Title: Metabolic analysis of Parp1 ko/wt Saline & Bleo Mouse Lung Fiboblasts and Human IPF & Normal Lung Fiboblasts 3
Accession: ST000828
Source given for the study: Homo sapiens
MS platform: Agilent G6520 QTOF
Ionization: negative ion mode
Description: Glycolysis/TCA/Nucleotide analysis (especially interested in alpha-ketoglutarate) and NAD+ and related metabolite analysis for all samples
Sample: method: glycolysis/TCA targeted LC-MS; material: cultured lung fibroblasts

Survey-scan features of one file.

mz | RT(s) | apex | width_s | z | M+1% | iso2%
134.894 | 466 | 2.3e3 | 202 | - | - | -
172.957 | 467 | 2.2e3 | 64 | - | - | -
285.100 | 471 | 2.8e3 | 158 | - | - | -
217.006 | 473 | 2.6e3 | 11 | - | - | -
1005.971 | 478 | 1.7e3 | 93 | 1 | 37 | -
175.042 | 481 | 1.1e4 | 417 | - | - | -
193.053 | 482 | 2.0e3 | 256 | - | - | -
217.005 | 483 | 2.7e3 | 21 | - | - | -
143.107 | 484 | 4.9e3 | 19 | 1 | 15 | -
165.978 | 485 | 7.0e3 | 13 | 1 | 11 | 12
129.055 | 486 | 4.2e4 | 16 | - | - | -
130.052 | 486 | 5.0e3 | 86 | - | - | -
351.032 | 487 | 2.0e3 | 14 | - | - | -
498.288 | 488 | 3.7e3 | 14 | 1 | 33 | -
359.084 | 488 | 2.2e3 | 10 | - | - | -
245.129 | 489 | 3.4e3 | 14 | 1 | 21 | -
323.106 | 490 | 2.2e4 | 13 | 1 | 18 | 8
599.318 | 491 | 3.0e4 | 15 | 1 | 31 | 6
343.087 | 491 | 1.8e4 | 24 | 1 | 20 | 41
615.230 | 491 | 6.5e3 | 15 | 1 | 35 | 19
229.135 | 491 | 4.8e3 | 21 | - | - | -
137.024 | 491 | 1.7e3 | 14 | - | - | -
307.111 | 492 | 7.0e4 | 21 | 1 | 18 | 7
329.190 | 492 | 1.3e4 | 16 | 1 | 22 | 8
285.102 | 492 | 2.4e3 | 13 | - | - | -
1050.058 | 493 | 1.9e3 | 23 | - | - | -
982.996 | 495 | 1.3e4 | 126 | 1 | 20 | -
597.302 | 496 | 3.4e3 | 14 | 1 | 33 | -
664.416 | 496 | 2.0e3 | 15 | 1 | 40 | -
370.106 | 497 | 1.6e4 | 10 | 1 | 18 | 9
619.287 | 497 | 8.6e3 | 14 | 1 | 29 | -
129.088 | 498 | 4.8e3 | 9 | - | - | -
61.988 | 499 | 4.4e3 | 11 | - | - | -
187.133 | 500 | 3.7e3 | 12 | - | - | -
333.089 | 501 | 1.9e3 | 14 | - | - | -
270.208 | 501 | 1.7e3 | 12 | 1 | 30 | -
115.039 | 502 | 4.0e3 | 17 | - | - | -
691.974 | 504 | 2.3e3 | 152 | 1 | 17 | -
834.528 | 507 | 1.4e4 | 15 | 1 | 52 | -
838.558 | 507 | 1.1e4 | 18 | 1 | 51 | 19
249.033 | 507 | 2.1e3 | 17 | - | - | -
836.542 | 509 | 1.2e4 | 16 | 1 | 46 | -
810.527 | 513 | 3.4e4 | 16 | 1 | 50 | -
812.541 | 513 | 1.7e4 | 18 | 1 | 42 | 17
171.102 | 513 | 2.7e3 | 40 | - | - | -
808.511 | 515 | 4.7e3 | 19 | 1 | 48 | -
115.075 | 516 | 4.4e3 | 16 | - | - | -
806.497 | 516 | 2.0e3 | 13 | - | - | -
145.086 | 517 | 2.0e3 | 21 | - | - | -
131.071 | 520 | 3.1e3 | 15 | - | - | -
788.543 | 522 | 4.0e4 | 35 | 1 | 46 | 13
786.527 | 522 | 2.6e4 | 23 | 1 | 47 | -
784.511 | 522 | 3.8e3 | 21 | 1 | 48 | -
279.080 | 522 | 2.3e3 | 18 | 1 | 17 | -
371.058 | 523 | 3.6e3 | 17 | 1 | 28 | -
775.528 | 524 | 2.8e3 | 11 | - | - | -
782.496 | 524 | 2.5e3 | 16 | 1 | 49 | -
772.513 | 524 | 1.9e3 | 22 | 1 | 53 | -
217.003 | 525 | 3.1e3 | 33 | - | - | -
774.527 | 527 | 5.7e3 | 32 | 1 | 54 | 19
760.511 | 528 | 3.0e4 | 23 | 1 | 45 | -
759.499 | 528 | 2.7e3 | 19 | - | - | -
242.175 | 530 | 1.8e4 | 16 | 1 | 16 | -
758.495 | 531 | 5.1e3 | 20 | - | - | -
762.520 | 532 | 4.6e3 | 24 | 1 | 28 | -
256.235 | 533 | 2.5e3 | 144 | - | - | -
746.497 | 534 | 2.7e3 | 21 | 1 | 50 | -
732.481 | 535 | 6.8e3 | 18 | 1 | 41 | 26
268.076 | 536 | 3.7e3 | 36 | - | - | -
236.092 | 536 | 2.5e3 | 13 | 1 | 17 | -
192.066 | 538 | 3.7e4 | 16 | 1 | 13 | 2
448.305 | 540 | 4.9e3 | 16 | - | - | -
202.108 | 543 | 2.5e3 | 23 | - | - | -
305.042 | 543 | 2.1e3 | 13 | - | - | -
449.308 | 543 | 1.7e3 | 15 | 1 | 24 | -
267.073 | 544 | 2.8e4 | 35 | - | - | -
325.023 | 544 | 1.7e3 | 13 | - | - | -
303.049 | 545 | 5.5e3 | 24 | - | - | -
238.025 | 545 | 1.7e3 | 26 | - | - | -
247.040 | 547 | 6.4e3 | 71 | - | - | -
163.040 | 547 | 2.8e3 | 28 | - | - | -
182.071 | 547 | 1.7e3 | 20 | - | - | -
180.066 | 550 | 1.1e5 | 30 | 1 | 11 | -
176.038 | 552 | 1.1e4 | 20 | 1 | 11 | -
805.985 | 559 | 1.3e5 | 6 | - | - | -
785.978 | 559 | 5.4e3 | 6 | - | - | -
261.058 | 559 | 2.9e3 | 57 | - | - | -
807.988 | 559 | 2.6e3 | 11 | - | - | -
193.053 | 559 | 1.8e3 | 49 | - | - | -
121.029 | 563 | 4.3e3 | 19 | - | - | -
249.024 | 566 | 5.3e3 | 9 | - | - | -
271.002 | 567 | 4.0e3 | 26 | - | - | -
124.006 | 568 | 1.0e5 | 26 | 1 | 4 | 6
190.053 | 568 | 3.6e3 | 21 | - | - | -
286.977 | 570 | 1.8e3 | 21 | - | - | -
292.057 | 575 | 2.0e3 | 27 | - | - | -
178.050 | 579 | 3.7e3 | 15 | - | - | -
166.017 | 583 | 5.3e3 | 20 | - | - | -
152.002 | 585 | 1.7e3 | 17 | - | - | -
217.003 | 587 | 4.1e3 | 121 | - | - | -
74.024 | 589 | 7.2e3 | 33 | - | - | -
118.050 | 590 | 4.7e4 | 37 | - | - | -
215.026 | 590 | 1.7e3 | 11 | - | - | -
959.979 | 592 | 2.4e3 | 67 | - | - | -
286.100 | 593 | 2.4e3 | 24 | - | - | -
215.023 | 596 | 2.2e3 | 20 | - | - | -
180.062 | 602 | 2.1e3 | 8 | - | - | -
180.034 | 603 | 2.6e3 | 5 | - | - | -
983.999 | 606 | 1.7e3 | 39 | - | - | -
313.112 | 608 | 7.0e3 | 29 | - | - | -
329.086 | 608 | 2.3e3 | 30 | - | - | -
146.064 | 609 | 3.6e4 | 47 | - | - | -
227.066 | 609 | 2.0e3 | 34 | - | - | -
127.050 | 610 | 4.9e4 | 45 | - | - | -
128.036 | 610 | 1.6e4 | 51 | - | - | -
147.066 | 612 | 4.7e3 | 48 | - | - | -
109.040 | 613 | 5.1e3 | 44 | - | - | -
205.018 | 613 | 2.8e3 | 50 | - | - | -
203.020 | 615 | 7.5e3 | 47 | - | - | -
145.061 | 616 | 5.9e5 | 46 | - | - | -
218.993 | 618 | 1.9e3 | 23 | - | - | -
249.032 | 624 | 2.5e3 | 16 | - | - | -
325.019 | 641 | 1.9e3 | 18 | - | - | -
217.058 | 641 | 1.8e3 | 9 | - | - | -
208.934 | 641 | 1.7e3 | 13 | - | - | -
328.150 | 642 | 2.5e3 | 16 | - | - | -
263.054 | 642 | 1.9e3 | 26 | - | - | -
218.103 | 644 | 4.4e3 | 20 | - | - | -
247.040 | 646 | 1.4e4 | 34 | 1 | 14 | 41
217.010 | 646 | 2.7e3 | 13 | - | - | -
261.056 | 647 | 4.3e3 | 34 | 1 | 17 | -
896.015 | 647 | 3.7e3 | 5 | 1 | 26 | -
959.979 | 647 | 2.7e3 | 28 | - | - | -
857.974 | 647 | 2.4e3 | 36 | 1 | 20 | -
785.977 | 647 | 1.9e3 | 5 | - | - | -
154.062 | 650 | 7.9e4 | 25 | 1 | 8 | -
202.053 | 651 | 2.9e4 | 10 | 1 | 8 | -
201.056 | 651 | 7.2e3 | 14 | - | - | -
286.934 | 651 | 2.0e3 | 12 | - | - | -
216.068 | 652 | 7.3e3 | 13 | - | - | -
236.059 | 652 | 3.5e3 | 12 | - | - | -
221.012 | 653 | 7.0e4 | 10 | 1 | 12 | 6
298.989 | 653 | 2.8e4 | 10 | 1 | 17 | 10
148.991 | 653 | 6.6e3 | 11 | - | - | -
309.081 | 653 | 3.8e3 | 14 | 1 | 24 | -
270.975 | 653 | 2.0e3 | 20 | - | - | -
293.032 | 654 | 1.3e4 | 7 | 1 | 17 | 7
131.046 | 654 | 9.2e3 | 19 | - | - | -
186.111 | 654 | 1.8e3 | 8 | - | - | -
402.964 | 654 | 1.7e3 | 10 | - | - | -
293.034 | 655 | 1.1e4 | 9 | 1 | 20 | 8
214.048 | 655 | 5.5e3 | 33 | - | - | -
114.022 | 655 | 2.1e3 | 16 | - | - | -
113.035 | 655 | 1.8e3 | 23 | - | - | -
524.297 | 656 | 6.2e3 | 15 | 1 | 30 | -
115.020 | 656 | 4.2e3 | 12 | - | - | -
280.978 | 656 | 1.8e3 | 9 | - | - | -
1012.029 | 658 | 1.9e3 | 15 | - | - | -
89.024 | 658 | 1.7e3 | 19 | - | - | -
187.041 | 659 | 6.4e4 | 12 | 1 | 8 | -
1010.025 | 659 | 3.8e4 | 16 | - | - | -
186.045 | 659 | 1.5e4 | 11 | - | - | -
146.982 | 659 | 1.7e3 | 15 | - | - | -
204.087 | 660 | 2.6e3 | 10 | - | - | -
205.017 | 660 | 1.8e3 | 11 | - | - | -
1011.027 | 662 | 8.9e3 | 16 | - | - | -
190.071 | 665 | 5.3e3 | 13 | 1 | 14 | -
134.894 | 665 | 2.0e3 | 108 | - | - | -
181.051 | 666 | 2.3e3 | 12 | - | - | -
605.996 | 666 | 2.0e3 | 74 | - | - | -
522.282 | 666 | 1.8e3 | 15 | 1 | 26 | -
189.041 | 669 | 4.1e3 | 15 | - | - | -
322.076 | 671 | 3.6e3 | 15 | - | - | -
199.072 | 671 | 1.9e3 | 14 | - | - | -
254.079 | 672 | 9.1e3 | 15 | 1 | 15 | 41
218.103 | 675 | 1.3e5 | 16 | 1 | 11 | 2
146.080 | 675 | 5.6e3 | 13 | - | - | -
437.212 | 675 | 4.1e3 | 13 | 1 | 29 | -
130.040 | 680 | 2.8e3 | 14 | - | - | -
130.086 | 680 | 1.8e3 | 58 | - | - | -
347.144 | 682 | 2.7e3 | 16 | - | - | -
128.035 | 683 | 2.2e5 | 16 | 1 | 6 | -
185.993 | 684 | 3.4e3 | 20 | - | - | -
279.059 | 685 | 2.2e3 | 14 | - | - | -
340.106 | 688 | 2.0e3 | 17 | - | - | -
116.035 | 695 | 1.8e3 | 13 | - | - | -
74.024 | 695 | 1.7e3 | 14 | - | - | -
146.046 | 696 | 1.3e4 | 14 | 1 | 9 | -
249.031 | 696 | 2.2e3 | 22 | - | - | -
192.033 | 701 | 6.0e3 | 17 | - | - | -
217.082 | 703 | 6.2e3 | 15 | - | - | -
249.034 | 703 | 2.2e3 | 24 | - | - | -
187.075 | 704 | 2.2e3 | 13 | - | - | -
207.069 | 713 | 3.7e3 | 268 | - | - | -
135.029 | 718 | 1.0e4 | 19 | - | - | -
246.980 | 729 | 1.9e3 | 15 | - | - | -
246.979 | 738 | 2.3e3 | 7 | - | - | -
305.021 | 741 | 8.7e3 | 71 | - | - | -
280.976 | 741 | 2.3e3 | 72 | - | - | -
131.082 | 744 | 1.7e3 | 46 | - | - | -
